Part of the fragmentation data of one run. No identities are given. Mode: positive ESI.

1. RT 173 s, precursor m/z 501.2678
127.0871 9
136.0733 12
155.0826 33
173.1079 7
183.0927 8
183.1514 35
184.0789 13
204.1405 16
211.1393 16
213.0876 53
217.1361 8
218.1402 10
229.0998 26
230.1145 100
231.1154 13
233.1295 40
240.1749 16
245.1284 14
252.1387 21
261.1259 16
269.1678 11
301.1902 13
337.2246 23
365.2171 16
387.2102 10
390.1809 13
399.2038 13
408.2000 9

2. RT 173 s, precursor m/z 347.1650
70.0670 17
91.0540 36
119.0477 67
120.0750 17
136.0764 100
188.0930 17
194.1183 24
205.0892 18
237.1223 16
254.1095 16
258.1166 17
259.1318 19
262.1170 18
267.1093 28
270.1259 19
271.1339 26
272.1423 19
273.1264 18
276.1223 18
281.1523 19
285.1490 22
296.1197 15
301.1389 41
305.1456 17
310.1504 82
319.1577 47
319.6638 30
324.1420 16

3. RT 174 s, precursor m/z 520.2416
229.1580 14
230.1154 13
271.1345 14
272.1347 16
276.1197 14
310.1534 13
319.1533 11
338.6645 12
345.6710 14
372.6738 21
381.6740 16
391.6804 54
392.1825 30
394.1932 52
394.6975 42
422.2020 13
422.7089 15
430.6771 12
440.2081 15
454.2084 16
462.7175 12
463.2164 30
467.2096 11
475.7272 100
476.2273 62
476.7335 34
511.7140 23
512.7242 16

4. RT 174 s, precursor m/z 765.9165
127.0876 4
155.0823 26
183.1507 7
217.1406 3
229.1556 100
230.1534 12
233.1340 6
245.1277 7
252.1340 5
261.1257 3
274.1539 4
284.1380 6
302.1479 15
337.2238 16
365.2173 10
366.2238 4
371.1995 3
376.2228 8
399.2063 4
530.2999 18
531.2971 8
594.3312 9
595.3246 4

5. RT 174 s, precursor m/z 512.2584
89.0594 27
120.0825 34
136.0743 41
147.0413 40
155.0816 28
177.1119 28
183.1486 49
195.1177 33
196.0873 24
199.0965 31
217.1331 77
221.1389 29
229.1550 38
230.1139 100
245.1302 49
255.1086 24
261.1196 50
263.1423 24
267.1069 27
283.1742 23
301.1913 24
303.1612 22
359.2077 44
360.1926 24
365.2213 39
383.6897 24
386.2072 24
391.1568 24

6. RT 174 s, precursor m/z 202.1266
92.0578 5
93.0574 4
130.0667 10
131.0664 12
132.0774 5
143.0799 4
158.0579 6
159.0707 100
160.0742 30
162.0608 4
175.0617 7
176.9870 4
184.0755 11
200.1084 7
202.1246 85

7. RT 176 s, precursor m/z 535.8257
89.0603 100
107.0693 18
124.0810 17
127.0929 11
133.0867 58
144.0733 31
155.0802 11
166.0876 23
174.0737 15
175.0929 10
177.1123 33
207.0668 15
215.1467 12
221.1396 16
229.1562 41
230.1501 19
231.1623 20
240.1116 11
251.0879 22
263.1424 14
280.1645 16
283.1794 11
287.1477 11
303.1494 9
310.2047 12
337.2390 10
430.6585 9
534.2845 18

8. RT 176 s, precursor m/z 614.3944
87.0401 22
89.0591 60
101.0619 13
107.0715 14
113.0602 18
133.0900 66
145.0883 26
155.0920 15
174.0737 24
175.1012 18
177.1134 100
199.1401 21
221.1434 31
229.1605 31
283.1716 19
287.1477 22
339.1029 13
343.1725 20
349.1824 26
361.1854 14
372.6866 15
387.1850 13
393.2034 19
405.2061 21
449.2223 21
525.2831 31
559.3646 13
569.3024 18

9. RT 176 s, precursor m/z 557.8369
89.0609 100
107.0720 14
124.0864 16
133.0887 83
144.0768 85
146.0945 32
155.1039 36
166.0858 35
177.1099 94
188.1017 19
218.0995 19
221.1420 40
229.1538 30
251.0856 22
254.1424 19
263.1411 51
266.1703 16
271.1327 14
283.1710 21
287.1454 18
289.1602 14
321.1235 14
331.1678 14
358.1741 21
360.1966 20
379.1790 14
435.2238 15
463.2503 20

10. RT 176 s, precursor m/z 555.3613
87.0453 20
89.0608 89
102.0670 14
113.0602 14
133.0863 78
144.0774 62
155.0981 37
164.0998 15
166.0920 29
177.1134 100
183.0761 13
183.1538 20
218.0960 15
221.1493 16
229.1558 50
251.0807 13
259.1254 13
262.1240 23
263.1481 18
277.1010 20
284.1432 30
289.1277 15
325.1833 13
331.1678 16
348.0902 18
439.1986 36
552.2886 19
553.2833 25

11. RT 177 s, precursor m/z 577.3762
87.0452 17
89.0611 72
90.0653 11
102.0683 19
107.0704 18
110.0713 19
124.0837 12
131.0687 16
133.0872 75
144.0795 39
146.0968 20
155.1002 16
166.0902 29
174.0707 11
175.0955 19
177.1131 100
178.1137 15
211.1465 12
218.1024 16
221.1382 38
223.1461 14
229.1544 14
251.0795 13
262.1258 19
265.1573 15
283.1726 17
375.1982 11
575.3032 11

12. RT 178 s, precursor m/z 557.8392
73.0268 11
80.0565 12
87.0441 10
89.0604 100
107.0694 15
133.0892 79
144.0772 29
146.0941 16
155.1011 37
159.1049 9
166.0897 24
168.1028 12
175.0930 10
177.1136 88
178.1134 10
188.1037 17
196.0808 16
207.0451 9
210.1159 11
218.1057 9
221.1401 13
239.1473 13
259.1130 10
262.1305 16
263.1392 29
265.1611 11
277.0963 9
360.1940 33

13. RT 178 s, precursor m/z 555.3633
73.0322 12
89.0608 100
90.0570 14
124.0862 17
133.0876 74
144.0772 17
146.0953 28
155.0970 21
161.0684 17
166.0917 29
177.1133 94
181.0382 9
188.1040 13
211.1391 12
218.0978 17
221.1428 21
222.1438 11
227.1689 9
233.0670 19
263.1379 24
277.1004 16
283.1783 24
338.1379 13
360.1970 13
391.1939 13
439.1887 11
460.2515 11
535.2842 12

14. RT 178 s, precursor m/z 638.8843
89.0603 100
101.0606 19
102.0706 19
133.0868 87
166.0955 21
175.0969 21
176.1032 20
177.1124 83
201.1373 29
202.1427 17
215.1247 22
221.1445 29
229.1438 21
233.0755 21
239.1528 17
251.0815 34
257.1326 32
277.0956 29
283.1724 25
305.1676 25
321.1217 18
395.2248 21
414.6822 23
437.2357 24
481.2569 21
525.3004 19
569.3123 27
613.3420 32

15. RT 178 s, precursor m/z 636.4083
89.0623 68
124.0789 23
133.0867 66
144.0733 32
145.0850 17
163.0281 19
177.1133 100
188.1040 17
221.1417 25
229.1495 30
240.1136 29
251.0788 22
251.1541 15
257.1288 22
262.1231 20
277.1023 29
283.1657 15
284.1400 54
328.1764 19
437.2417 18
481.2603 18
525.2930 19
537.2850 25
537.5577 14
590.8047 17
602.3564 16
612.8221 17
614.3462 15

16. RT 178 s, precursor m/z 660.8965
89.0602 78
101.0599 24
107.0708 19
133.0873 60
144.0751 46
145.0878 21
166.0897 30
175.0930 21
177.1115 100
188.1016 16
189.1124 19
199.1387 16
221.1425 24
229.1558 34
230.1693 14
349.1797 18
360.1899 19
383.2271 17
393.2069 17
437.2347 29
481.2650 17
525.2886 19
526.2927 22
569.3107 32
613.3442 22
616.3404 14
657.3697 49
658.3698 15

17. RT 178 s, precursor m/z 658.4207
89.0584 54
101.0639 13
133.0886 43
140.0923 10
166.0965 20
177.1135 100
178.1170 12
189.1107 21
221.1459 11
229.1520 23
263.1414 19
277.1203 11
283.1825 17
296.1986 10
309.1995 15
327.2137 11
344.1862 15
360.1921 19
383.2152 15
393.2076 15
437.2398 15
439.1665 10
481.2632 22
493.2637 13
525.2875 23
550.2225 11
613.3484 11
656.3353 12

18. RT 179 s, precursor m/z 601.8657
80.0545 8
87.0450 7
89.0603 59
90.0618 5
102.0679 9
107.0692 6
124.0808 8
133.0867 55
144.0785 38
146.0933 14
155.1021 23
166.0916 22
168.1098 7
175.0985 10
177.1137 100
178.1142 4
188.1068 13
199.1211 5
210.1131 11
217.1357 11
218.1034 6
221.1392 16
239.1508 7
245.1249 7
251.0818 5
283.1760 16
287.1492 4
419.2299 6

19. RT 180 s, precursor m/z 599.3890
87.0439 5
89.0594 54
102.0656 10
107.0729 7
124.0819 7
131.0697 8
133.0869 66
144.0778 28
146.0968 10
155.1003 23
164.1013 5
166.0912 27
168.1048 5
175.0941 15
177.1137 100
178.1151 8
188.1051 18
199.1237 8
210.1163 5
217.1353 8
221.1426 21
233.0670 9
239.1532 8
245.1314 6
271.1306 5
277.0956 8
283.1748 17
309.1882 7

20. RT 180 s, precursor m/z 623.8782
87.0455 7
89.0598 59
102.0697 7
107.0705 9
124.0814 12
133.0873 54
144.0777 27
146.0990 6
155.1005 24
164.1068 5
166.0908 26
168.1130 7
175.0952 8
177.1133 100
178.1114 7
188.1021 24
199.1216 8
210.1149 6
221.1374 28
222.1439 5
239.1515 10
262.1262 6
277.0970 9
283.1788 15
284.1736 6
435.2113 6
481.2713 5
613.3420 7

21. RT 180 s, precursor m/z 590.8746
89.0601 85
111.0766 13
133.0856 100
142.0910 24
146.0962 28
155.1025 21
164.1205 12
175.1069 12
177.1137 41
183.1454 13
186.1248 11
188.0997 15
210.1176 15
213.1266 12
219.0976 14
220.1343 15
221.1421 12
227.1077 12
262.1258 13
273.0994 12
318.1534 13
362.4469 13
404.2130 12
405.4313 12
438.3120 12
506.2538 12
522.6186 15
589.3149 15

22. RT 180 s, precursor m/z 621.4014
80.0523 10
87.0460 8
89.0602 66
90.0648 6
102.0692 5
107.0687 5
124.0836 4
131.0700 11
133.0871 45
134.0924 5
144.0782 33
146.0968 14
155.1001 36
159.1044 5
164.1032 8
166.0922 37
168.1083 5
175.0980 11
177.1133 100
188.1045 8
199.1264 19
218.1044 6
221.1407 26
239.1463 7
283.1754 17
327.2022 5
481.2587 4
569.3126 4

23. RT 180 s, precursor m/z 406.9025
89.0580 21
91.0268 27
100.0267 27
113.0400 19
131.0631 21
136.0755 43
139.0524 100
152.0566 35
161.0674 18
163.0281 24
174.0732 86
181.0358 51
189.0448 23
195.0825 23
196.0902 97
207.0541 39
218.1002 28
220.0965 18
225.0634 40
228.1114 24
229.1520 21
240.1120 47
251.0816 71
262.1240 38
277.0992 25
284.1445 27
315.1548 18
321.1128 18

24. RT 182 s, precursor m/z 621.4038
80.0579 7
87.0443 11
89.0604 84
102.0678 15
107.0706 14
124.0813 17
133.0875 57
144.0779 26
146.0935 29
155.1002 29
161.1104 7
164.1050 17
166.0909 13
175.0954 9
177.1140 100
179.1305 7
188.1031 9
199.1259 12
210.1196 6
217.1338 9
218.1055 6
221.1414 33
233.0681 6
239.1485 6
245.1272 7
265.1653 7
283.1790 14
601.8282 6

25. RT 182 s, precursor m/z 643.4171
73.0295 5
87.0446 11
89.0602 78
102.0687 12
107.0702 9
113.0607 5
124.0815 9
133.0871 48
134.0889 4
144.0782 20
146.0938 18
155.0997 24
164.1068 9
166.0910 17
168.1086 6
174.0757 5
175.0986 18
177.1137 100
178.1151 5
188.1028 21
199.1244 16
210.1198 5
221.1405 26
239.1508 7
240.1184 6
265.1681 5
283.1772 19
331.1784 4

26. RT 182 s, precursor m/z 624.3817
73.0292 5
87.0433 4
89.0607 76
102.0660 15
124.0802 15
131.0711 9
133.0874 58
134.0849 5
144.0776 33
146.0942 22
155.0978 15
164.1063 11
166.0907 32
174.0792 5
175.0988 7
177.1125 100
188.1032 5
199.1233 19
218.1031 7
221.1373 31
239.1469 6
251.0833 8
265.1649 6
277.0963 6
283.1740 16
326.1932 5
348.1736 5
479.2346 5

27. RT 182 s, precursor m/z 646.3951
80.0572 11
87.0444 8
89.0594 77
90.0617 9
107.0691 13
124.0826 7
133.0866 63
144.0769 42
146.0975 12
155.1004 30
164.1053 13
166.0921 56
175.0986 12
177.1134 100
178.1132 7
188.1041 26
199.1237 9
210.1149 10
218.1030 10
219.1228 7
221.1402 23
222.1410 7
239.1496 7
240.1169 7
277.0968 7
283.1730 16
327.2032 7
375.2063 7

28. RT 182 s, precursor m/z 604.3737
89.0604 49
102.0685 19
116.0715 20
133.0841 51
144.0808 9
161.0563 12
167.0846 22
177.1125 13
190.0935 9
210.1129 14
217.1347 100
218.1346 9
229.1511 15
243.8439 11
245.1278 29
246.1266 20
261.1302 11
263.1407 17
283.1797 12
340.1358 37
341.1518 10
342.1287 11
360.1918 16
410.1548 10
423.2438 10
438.2448 16
601.3315 10
601.8240 20

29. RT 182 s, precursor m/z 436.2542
89.0596 47
131.0600 19
133.0855 50
137.0685 24
139.0515 25
152.0611 66
161.0655 67
163.0309 17
174.0746 100
177.1148 20
181.0393 23
196.0893 99
205.0815 16
207.0552 57
218.1011 25
225.0740 19
227.1055 15
233.0723 34
240.1141 65
251.0802 85
262.1279 30
277.0977 60
283.1716 17
284.1451 29
321.1251 21
350.1770 17
365.1549 17
409.1707 14

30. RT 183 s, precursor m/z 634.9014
73.0321 9
89.0603 100
102.0705 22
107.0699 9
129.0985 8
133.0892 70
134.0891 9
144.0774 17
146.0917 30
147.0368 8
155.1044 26
164.1046 15
166.0844 12
175.1013 9
177.1111 62
188.0951 13
189.0667 8
199.1270 11
218.1114 8
221.1335 9
229.1589 12
239.1439 8
265.1648 14
284.1382 8
312.1446 8
327.2036 15
366.3645 8
595.3367 8

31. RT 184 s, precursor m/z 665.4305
80.0547 6
87.0454 8
89.0606 72
102.0675 11
107.0731 4
124.0830 6
131.0711 4
133.0874 51
142.0967 5
144.0779 19
146.0964 11
155.1011 22
164.1047 16
166.0901 23
168.1085 5
175.0960 9
177.1131 100
178.1153 7
188.1000 12
199.1296 16
219.1270 5
221.1408 19
239.1539 5
249.1041 3
283.1779 10
309.1966 4
507.2704 5
569.3041 4

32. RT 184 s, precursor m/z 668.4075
73.0298 6
89.0594 49
102.0673 11
131.0697 7
133.0862 59
134.0918 5
144.0775 37
146.0943 7
155.1000 34
166.0917 47
168.1095 6
175.0990 15
177.1129 100
178.1160 17
188.1033 34
199.1207 8
210.1213 10
221.1385 27
222.1375 5
229.1588 6
240.1165 6
283.1761 15
284.1802 5
309.1925 6
435.2235 8
507.2750 6
523.2638 6
611.3215 5

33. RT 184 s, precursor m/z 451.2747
73.0300 19
89.0594 58
100.0292 22
126.0433 19
131.0614 30
133.0867 58
137.0662 43
139.0555 29
144.0792 17
152.0609 64
161.0700 39
174.0733 100
177.1125 36
181.0377 30
195.1141 17
196.0869 72
205.0863 24
207.0567 64
218.1003 26
221.1444 17
225.0685 22
240.1123 49
251.0800 96
262.1305 42
277.0986 47
284.1410 17
321.1305 19
447.2353 19

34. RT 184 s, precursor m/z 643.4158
79.0446 11
89.0595 56
103.0323 11
107.0694 24
133.0844 37
144.0791 29
146.0967 11
155.0996 20
163.1014 11
164.1042 11
166.0905 18
177.1145 100
199.1272 12
211.1538 12
221.1414 47
227.1017 12
229.1589 48
230.1571 13
243.1479 13
283.1708 12
292.1599 10
321.1338 11
327.2100 12
331.1733 26
333.1632 13
363.1146 13
473.1813 11
630.8440 10

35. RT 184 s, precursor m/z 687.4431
80.0561 9
87.0438 9
89.0601 57
102.0662 14
107.0699 9
124.0828 12
131.0724 7
133.0878 69
144.0785 30
146.0942 15
155.0987 18
157.0799 5
159.1030 8
164.1043 17
166.0920 22
168.1107 6
175.0976 13
177.1125 100
188.1050 22
195.1270 5
199.1261 29
221.1409 29
239.1456 5
243.1486 5
265.1641 6
283.1762 19
327.1954 5
525.2798 4

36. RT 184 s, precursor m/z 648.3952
89.0567 42
130.0636 15
133.0836 67
144.0733 37
146.0925 20
163.1014 14
166.0904 22
168.1047 16
176.0897 14
177.1124 100
188.1040 29
196.0987 13
211.1440 15
218.0963 15
229.1545 22
232.1337 16
243.1261 19
245.1298 22
336.7445 14
353.1512 16
418.2107 14
482.9145 16
500.6902 15
521.5991 14
599.3409 15
645.3705 17
645.8499 42
646.8920 15

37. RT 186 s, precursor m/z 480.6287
73.0285 13
87.0429 13
89.0605 100
124.0817 12
133.0898 37
137.0663 13
139.0502 13
144.0778 21
146.0934 12
152.0626 14
161.0664 24
163.0297 14
166.0918 14
174.0747 46
177.1148 70
181.0396 14
189.0417 17
196.0847 48
207.0539 33
218.1026 26
233.0722 18
240.1138 19
251.0825 37
262.1328 16
277.0983 29
321.1235 17
349.1840 13
467.2449 13

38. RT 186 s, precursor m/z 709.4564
80.0528 11
87.0455 14
89.0616 55
102.0682 12
124.0824 9
131.0712 5
133.0869 47
134.0924 8
144.0784 24
146.0946 7
155.1014 33
157.0888 7
164.1005 7
166.0932 38
175.0958 12
177.1128 100
178.1184 9
186.1163 16
188.1045 18
199.1254 37
210.1157 11
221.1397 31
265.1634 8
270.0954 5
283.1765 23
327.1916 12
507.2765 6
657.3583 6

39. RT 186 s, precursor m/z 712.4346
80.0566 10
87.0450 9
89.0607 45
131.0668 5
133.0875 37
142.0912 7
144.0811 32
146.0942 10
155.1027 13
166.0921 30
167.0900 6
168.1001 6
175.0950 20
177.1148 100
183.1543 8
188.1022 25
199.1259 16
210.1204 10
221.1418 13
239.1494 5
244.1337 7
265.1695 6
283.1790 19
327.2044 5
375.1993 6
435.2220 7
437.2349 5
507.2731 5

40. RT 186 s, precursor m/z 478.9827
73.0279 22
87.0424 12
89.0602 100
91.0228 23
107.0750 24
124.0790 14
133.0859 47
137.0668 40
139.0544 34
144.0756 30
152.0577 17
155.0946 20
161.0663 47
168.1049 13
174.0755 55
177.1133 60
188.1036 25
196.0876 41
207.0505 26
213.1175 12
217.0940 13
225.0640 19
227.1019 25
251.0810 30
277.0935 18
287.1473 16
305.1465 18
372.1833 15

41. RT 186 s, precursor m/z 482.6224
87.0446 29
89.0591 100
100.0268 26
102.0680 25
133.0869 64
139.0533 26
144.0811 43
145.0161 17
161.0655 58
166.0892 23
174.0762 45
177.1141 43
181.0380 22
189.0471 22
196.0867 34
207.0524 22
218.1024 17
225.0703 24
233.0708 43
239.0902 20
249.1180 23
251.0798 61
252.0876 18
283.1752 22
291.1540 18
365.1492 24
393.2044 31
437.2313 19

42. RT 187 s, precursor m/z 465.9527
89.0603 100
100.0268 43
120.0802 17
124.0790 27
131.0615 16
133.0859 31
137.0632 37
139.0524 27
144.0700 32
146.0861 17
152.0558 33
167.0158 16
174.0698 16
175.0932 22
177.1074 79
188.1009 23
196.0810 33
207.0546 21
218.0995 22
240.1163 20
250.0948 16
277.0988 29
296.1175 16
350.1396 16
363.1758 21
387.6879 17
388.4413 19
391.6786 26

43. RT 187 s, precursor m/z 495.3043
89.0613 100
133.0871 54
137.0611 37
139.0529 29
143.0660 18
144.0786 47
152.0626 35
155.1018 20
161.0674 14
163.0301 14
166.0921 23
174.0735 85
177.1129 83
181.0444 22
188.1032 18
189.0436 24
196.0869 39
207.0585 36
218.0996 26
233.0718 14
240.1185 38
251.0848 39
262.1328 31
277.0985 23
283.1733 15
306.1616 16
481.2629 16
482.2597 25

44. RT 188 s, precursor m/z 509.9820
80.0509 17
87.0440 13
89.0593 100
91.0232 14
102.0665 14
124.0790 12
131.0615 23
133.0883 55
135.0469 13
137.0660 16
144.0792 41
152.0616 31
155.1012 19
161.0690 19
174.0748 44
177.1142 62
188.1042 23
189.0445 16
196.0870 45
199.0937 14
207.0578 29
218.1010 16
227.1089 13
233.0686 30
240.1132 12
251.0880 30
277.0976 15
283.1781 14

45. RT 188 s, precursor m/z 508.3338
87.0404 17
89.0618 100
90.0602 16
107.0724 19
131.0660 19
133.0860 70
134.0925 13
137.0611 41
144.0810 19
148.0560 12
152.0662 12
166.0945 16
174.0758 45
177.1131 75
181.0383 26
196.0869 38
207.0559 16
218.1027 12
221.1393 11
225.0645 14
249.1216 12
251.0810 46
264.7067 11
277.0965 16
284.1429 30
350.1753 11
391.1866 11
419.2185 13

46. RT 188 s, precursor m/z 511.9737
70.0619 22
89.0596 100
102.0689 42
124.0790 28
131.0609 27
133.0872 79
137.0653 37
139.0532 21
144.0808 51
152.0536 28
159.0970 23
161.0661 50
166.0910 49
174.0761 48
177.1120 96
183.0766 17
188.1082 19
196.0846 36
217.1318 20
221.1436 24
251.0773 52
283.1748 48
321.1165 25
349.1860 29
354.1758 18
366.1823 20
370.1816 18
375.1922 21

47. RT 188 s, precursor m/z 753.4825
80.0566 30
87.0463 12
89.0619 26
111.0767 15
133.0879 100
144.0811 37
155.1048 12
166.0910 36
167.0900 16
175.0966 14
177.1120 51
188.1042 12
221.1384 52
243.1481 15
263.1407 16
265.1697 15
304.1564 13
313.1257 12
326.0453 33
333.9784 13
340.7099 20
360.1937 20
375.6838 14
382.1605 13
450.1614 13
467.4866 13
501.6754 15
657.3731 25

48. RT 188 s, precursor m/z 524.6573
89.0608 58
107.0677 12
124.0790 26
133.0869 71
137.0666 20
144.0747 15
152.0642 36
155.0311 11
155.0996 15
161.0622 13
166.0889 44
174.0754 46
177.1129 100
178.1207 13
188.1003 17
196.0862 31
199.1059 14
218.1060 13
221.1437 13
233.0783 13
239.1084 13
240.1169 15
251.0809 34
283.1807 12
303.1265 11
375.2119 12
393.2074 18
472.5719 17

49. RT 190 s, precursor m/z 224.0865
152.0512 8
153.0474 3
170.0637 3
171.0577 5
179.0617 100
180.0646 17
181.0768 11
196.0875 4
197.0713 19
207.0582 30
208.0595 6
224.0827 8

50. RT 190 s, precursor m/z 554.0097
87.0432 14
89.0599 37
102.0633 16
113.0565 14
114.0520 12
133.0889 44
137.0609 13
143.0652 13
146.0991 16
152.0691 17
166.0876 27
168.1129 14
177.1125 80
183.1495 61
188.1016 18
199.0912 14
210.1175 13
211.1427 54
212.1444 12
229.1564 100
230.1629 18
240.1108 12
244.1348 12
312.2574 12
325.2297 13
463.2646 15
526.3115 13
533.2803 12

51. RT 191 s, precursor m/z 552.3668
89.0557 13
107.0701 12
119.0543 8
133.0848 15
137.0609 9
144.0854 18
146.0924 9
147.0802 12
152.0534 9
155.1023 11
166.0861 34
175.0930 10
177.1113 26
183.1520 25
193.0667 13
196.0878 15
211.1425 74
212.1477 8
218.0953 9
229.1548 100
251.0833 11
283.1703 18
306.2159 9
350.1391 16
359.1777 10
368.0381 9
421.6723 9
525.2737 11

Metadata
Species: Pseudomonas aeruginosa
Acquired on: microTOF LC
Genotype: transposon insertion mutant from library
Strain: PA14
Extract: ethyl acetate/methanol
Data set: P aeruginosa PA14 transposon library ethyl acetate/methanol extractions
